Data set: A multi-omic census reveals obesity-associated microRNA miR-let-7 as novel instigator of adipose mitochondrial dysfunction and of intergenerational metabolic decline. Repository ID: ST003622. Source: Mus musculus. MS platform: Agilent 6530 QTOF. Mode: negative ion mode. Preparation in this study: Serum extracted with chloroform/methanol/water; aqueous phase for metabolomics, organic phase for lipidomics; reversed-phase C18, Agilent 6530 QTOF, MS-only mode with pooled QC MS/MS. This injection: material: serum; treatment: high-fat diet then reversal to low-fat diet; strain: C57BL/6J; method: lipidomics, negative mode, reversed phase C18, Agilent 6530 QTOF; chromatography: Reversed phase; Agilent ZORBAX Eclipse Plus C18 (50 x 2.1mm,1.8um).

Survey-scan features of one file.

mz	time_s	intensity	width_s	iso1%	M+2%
159.076	641	2.2e3	7	-	-
961.037	642	1.3e3	18	-	-
813.008	642	1.2e3	59	-	-
303.000	642	1.2e3	23	-	-
792.859	642	1.2e3	74	-	-
382.130	642	1.2e3	17	-	-
520.961	643	1.7e3	7	-	-
179.059	643	1.6e3	4	-	-
440.998	644	1.9e3	27	-	-
240.096	644	1.8e3	40	-	-
202.032	644	1.4e3	13	-	-
353.207	644	1.3e3	4	-	-
367.002	644	1.2e3	3	-	-
274.960	645	1.1e3	4	-	-
467.306	645	1.1e3	4	-	-
225.020	645	1.8e3	15	-	-
529.025	646	1.6e3	6	-	-
423.129	646	1.3e3	4	-	-
146.973	646	1.3e3	3	-	-
241.215	646	1.1e3	16	-	-
487.303	646	1.5e3	44	-	-
854.997	646	1.2e3	28	-	-
456.996	647	3.1e3	107	-	-
358.993	647	2.2e3	4	-	-
219.008	647	1.4e3	7	-	-
401.134	647	1.3e3	5	-	-
634.037	648	2.6e3	66	-	-
217.121	648	2.5e3	3	-	-
150.999	648	1.3e3	33	-	-
179.059	648	1.5e3	3	-	-
511.016	648	1.4e3	66	-	-
242.063	648	1.2e3	7	-	-
159.076	649	2.2e3	6	-	-
299.142	649	1.6e3	6	-	-
422.996	649	1.4e3	43	-	-
197.960	649	1.5e3	6	-	-
337.225	649	1.3e3	5	-	-
611.012	649	1.1e3	23	-	-
381.229	650	1.2e3	8	-	-
469.203	651	1.5e3	27	-	-
529.020	651	1.5e3	6	-	-
198.975	651	1.6e3	20	-	-
367.010	651	1.2e3	6	-	-
217.121	652	2.4e3	5	-	-
238.996	652	1.6e3	9	-	-
240.977	652	1.6e3	26	-	-
302.997	652	1.2e3	7	-	-
859.009	652	1.2e3	75	-	-
212.098	652	1.1e3	11	-	-
449.001	652	2.1e3	42	-	-
358.996	652	2.0e3	5	-	-
227.200	652	1.2e3	12	-	-
195.083	652	1.1e3	3	-	-
374.993	653	2.7e3	36	-	-
101.002	653	2.0e3	4	-	-
983.000	653	1.7e3	12	-	-
130.943	653	1.4e3	17	-	-
146.971	653	1.2e3	17	-	-
155.000	654	2.9e3	27	-	-
961.042	654	1.5e3	8	-	-
396.986	654	1.2e3	38	-	-
181.071	654	1.1e3	4	-	-
381.225	654	1.1e3	5	-	-
179.056	655	1.7e3	18	-	-
221.001	655	1.5e3	4	-	-
489.292	655	1.3e3	4	-	-
101.016	655	1.6e3	5	-	-
219.005	655	1.6e3	9	-	-
142.116	655	1.4e3	10	-	-
717.023	655	1.2e3	13	-	-
283.030	656	3.3e3	28	-	-
159.076	656	2.3e3	18	-	-
482.149	656	1.7e3	39	-	-
340.123	656	1.5e3	48	-	-
472.005	656	1.4e3	37	-	-
949.000	656	1.4e3	23	-	-
441.256	657	1.2e3	4	-	-
358.995	657	1.9e3	4	-	-
390.004	657	1.5e3	4	-	-
745.011	657	1.4e3	29	-	-
274.962	657	1.3e3	29	-	-
341.109	658	1.9e3	23	-	-
100.998	658	1.9e3	3	-	-
225.025	658	1.7e3	8	-	-
192.958	658	1.2e3	34	-	-
174.000	658	1.5e3	3	-	-
337.226	659	1.4e3	5	-	-
102.935	659	1.2e3	19	-	-
288.013	659	2.3e3	10	-	-
605.002	659	1.7e3	52	-	-
423.136	659	1.5e3	15	-	-
352.214	659	1.4e3	17	-	-
220.997	660	1.7e3	4	-	-
353.200	660	2.1e3	4	-	-
179.056	660	1.5e3	4	-	-
302.999	661	1.5e3	12	-	-
253.034	661	1.5e3	3	-	-
174.004	661	1.3e3	5	-	-
389.289	661	1.8e3	182	-	-
478.987	661	1.7e3	40	-	-
635.030	661	1.3e3	20	-	-
949.899	661	1.2e3	8	-	-
297.082	662	1.7e3	27	-	-
529.021	662	1.5e3	3	-	-
299.144	662	1.5e3	4	-	-
827.000	662	1.2e3	24	-	-
865.023	662	1.1e3	17	-	-
113.070	662	2.4e3	6	-	-
301.006	662	1.4e3	3	-	-
547.015	662	1.1e3	7	-	-
581.029	663	1.5e3	12	-	-
948.902	663	1.4e3	4	-	-
948.999	663	1.2e3	3	-	-
974.924	663	1.1e3	5	77	-
161.044	663	1.1e3	5	-	-
219.004	663	1.5e3	3	-	-
611.022	663	1.1e3	3	-	-
339.200	663	1.1e3	18	-	-
356.965	664	1.8e3	87	-	-
389.031	664	1.7e3	9	-	-
367.003	664	1.3e3	6	-	-
663.027	664	1.3e3	9	-	-
777.005	664	1.6e3	9	-	-
308.001	664	1.2e3	4	-	-
301.011	664	1.2e3	2	-	-
961.026	664	1.1e3	3	-	-
611.012	665	1.2e3	6	-	-
160.059	665	1.2e3	31	-	-
297.151	665	1.1e3	4	-	-
401.136	666	1.3e3	22	-	-
138.022	666	1.1e3	8	-	-
283.030	666	3.2e3	4	-	-
240.981	666	1.6e3	4	-	-
423.142	666	1.4e3	5	-	-
511.016	666	1.4e3	23	-	-
240.096	667	1.7e3	9	-	-
421.156	667	2.4e3	85	-	-
487.302	667	1.4e3	16	-	-
253.030	668	2.0e3	9	-	-
221.000	668	1.8e3	35	-	-
522.996	668	1.4e3	2	-	-
382.130	668	1.2e3	26	-	-
612.311	668	1.3e3	23	-	-
303.002	668	1.2e3	5	-	-
227.200	669	2.1e3	37	-	-
171.095	669	1.4e3	7	-	-
581.392	669	1.2e3	90	-	-
202.028	669	1.2e3	3	-	-
395.388	669	1.1e3	3	-	-
376.100	669	3.0e3	46	-	-
449.007	669	1.8e3	4	-	-
212.099	669	1.5e3	15	-	-
415.305	669	1.4e3	60	-	-
271.085	669	1.1e3	3	-	-
447.027	670	2.5e3	23	-	-
269.246	670	1.7e3	4	-	-
523.000	670	1.6e3	3	56	-
441.252	670	1.4e3	25	-	-
160.057	670	1.1e3	18	-	-
283.033	670	3.2e3	15	-	-
256.235	670	2.8e3	61	-	-
319.229	670	2.5e3	41	-	-
288.013	670	2.4e3	7	-	-
217.122	670	2.4e3	15	-	-
520.962	670	1.8e3	7	-	-
373.201	670	1.6e3	15	-	-
139.007	670	1.5e3	17	-	-
181.069	670	1.5e3	15	-	-
294.178	670	1.4e3	16	-	-
198.036	670	1.1e3	10	-	-
309.174	671	3.6e3	41	-	-
467.304	671	2.3e3	9	-	-
489.284	671	1.5e3	81	-	-
337.230	671	2.5e3	27	-	-
367.356	671	1.7e3	33	-	-
365.264	671	1.4e3	25	-	-
454.117	671	1.2e3	32	-	-
282.251	672	2.6e3	43	-	-
240.978	672	2.2e3	56	-	-
225.023	672	2.0e3	39	-	-
363.249	672	1.8e3	33	-	-
219.006	672	1.6e3	36	-	-
467.005	672	1.2e3	30	-	-
121.030	672	3.2e3	97	-	-
269.242	672	1.9e3	2	-	-
560.991	672	1.7e3	55	-	-
359.186	672	1.5e3	26	-	-
169.058	672	1.3e3	9	-	-
575.020	672	1.1e3	15	-	-
358.996	673	2.2e3	17	-	-
403.119	673	1.7e3	54	-	-
306.216	673	1.4e3	33	-	-
469.275	673	1.2e3	9	-	-
292.201	673	1.2e3	8	-	-
284.266	673	1.6e3	26	-	-
238.996	673	1.6e3	16	-	-
297.148	673	1.3e3	26	-	-
367.006	673	1.2e3	9	-	-
202.032	673	1.2e3	4	-	-
656.884	673	1.2e3	47	-	-
